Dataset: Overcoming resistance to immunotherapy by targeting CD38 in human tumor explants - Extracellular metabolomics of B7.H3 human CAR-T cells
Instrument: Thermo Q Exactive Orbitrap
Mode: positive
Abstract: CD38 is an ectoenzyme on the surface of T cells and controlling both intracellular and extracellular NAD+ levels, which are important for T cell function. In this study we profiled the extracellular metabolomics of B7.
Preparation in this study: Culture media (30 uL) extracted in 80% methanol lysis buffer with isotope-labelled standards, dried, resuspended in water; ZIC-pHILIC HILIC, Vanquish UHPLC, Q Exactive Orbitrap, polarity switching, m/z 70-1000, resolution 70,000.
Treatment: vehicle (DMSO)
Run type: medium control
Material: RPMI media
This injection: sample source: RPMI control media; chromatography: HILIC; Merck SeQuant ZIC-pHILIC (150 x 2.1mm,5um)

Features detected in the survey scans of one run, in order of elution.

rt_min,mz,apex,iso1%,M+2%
9.08,335.013,7.8e5,-,-
9.08,170.081,7.3e5,-,-
9.08,97.029,6.8e5,-,-
9.08,369.088,6.2e5,-,-
9.08,294.118,5.0e5,-,-
9.08,156.101,4.7e5,-,-
9.08,555.223,4.6e5,-,-
9.08,263.074,4.5e5,-,-
9.08,303.082,4.4e5,-,-
9.08,238.119,4.4e5,-,-
9.08,160.061,4.4e5,-,-
9.08,507.089,4.3e5,-,-
9.08,189.087,3.9e5,-,-
9.10,406.080,1.7e6,-,-
9.10,758.218,1.5e6,-,-
9.10,237.108,1.3e6,-,-
9.10,188.067,1.1e6,-,-
9.10,430.109,1.1e6,-,-
9.10,184.108,1.0e6,-,-
9.10,211.119,9.3e5,-,-
9.10,166.090,8.2e5,-,-
9.10,219.027,6.3e5,-,-
9.10,313.052,5.2e5,-,-
9.10,216.087,4.3e5,-,-
9.10,194.085,4.2e5,-,-
9.10,278.124,4.1e5,-,-
9.12,319.039,3.4e6,16,-
9.12,234.077,2.6e6,27,-
9.12,579.152,1.4e6,24,-
9.12,166.071,8.8e5,-,-
9.12,323.001,7.5e5,-,-
9.12,494.080,7.2e5,-,-
9.12,133.105,6.5e5,-,-
9.12,258.061,6.2e5,-,-
9.12,221.063,6.1e5,-,-
9.12,487.090,6.0e5,-,-
9.12,315.088,5.8e5,-,-
9.12,389.167,5.6e5,-,-
9.12,119.045,5.5e5,-,-
9.12,194.093,4.9e5,-,-
9.14,302.071,3.3e6,-,-
9.14,145.050,2.4e6,-,-
9.14,114.091,2.3e6,-,-
9.14,244.079,2.1e6,-,-
9.14,306.030,1.5e6,-,-
9.14,495.076,1.4e6,-,-
9.14,163.060,1.4e6,-,-
9.14,127.039,1.4e6,-,-
9.14,277.103,1.3e6,-,-
9.14,155.045,1.2e6,-,-
9.14,408.079,9.6e5,-,-
9.14,368.136,9.3e5,-,-
9.14,175.119,8.4e5,-,-
9.14,173.056,8.1e5,-,-
9.14,578.155,8.0e5,-,-
9.14,301.074,7.3e5,-,-
9.14,333.099,6.8e5,-,-
9.14,208.082,5.8e5,-,-
9.14,284.080,5.7e5,-,-
9.14,166.053,5.6e5,-,-
9.14,198.076,5.3e5,-,-
9.14,181.090,5.1e5,-,-
9.14,409.113,5.0e5,-,-
9.14,449.061,4.8e5,-,-
9.14,293.098,4.7e5,-,-
9.14,261.108,4.7e5,-,-
9.14,220.108,4.6e5,-,-
9.14,247.129,4.5e5,-,-
9.14,200.092,4.1e5,-,-
9.14,278.087,3.9e5,-,-
9.14,419.080,3.7e5,-,-
9.16,323.095,2.0e6,-,-
9.16,148.061,1.7e6,-,-
9.16,302.135,1.5e6,-,-
9.16,571.166,8.5e5,-,-
9.16,383.116,7.9e5,-,-
9.16,242.284,7.4e5,-,-
9.16,165.051,7.2e5,-,-
9.16,201.087,6.4e5,-,-
9.16,675.139,6.3e5,-,-
9.16,482.134,6.1e5,-,-
9.16,367.150,5.5e5,-,-
9.16,566.210,5.4e5,-,-
9.16,217.082,5.1e5,-,-
9.16,184.046,4.9e5,-,-
9.16,187.225,4.1e5,-,-
9.18,189.124,8.3e5,-,-
9.18,286.151,7.9e5,-,-
9.18,345.077,4.6e5,-,-
9.18,280.102,3.9e5,-,-
9.20,515.189,1.5e6,-,-
9.20,160.108,8.7e5,-,-
9.20,220.075,4.2e5,-,-
9.22,152.032,3.1e6,-,-
9.22,130.032,9.9e5,-,-
9.22,324.117,4.5e5,-,-
9.23,357.108,2.8e6,16,-
9.23,356.111,7.3e5,-,-
9.23,373.082,6.4e5,-,-
9.25,191.041,2.5e6,-,-
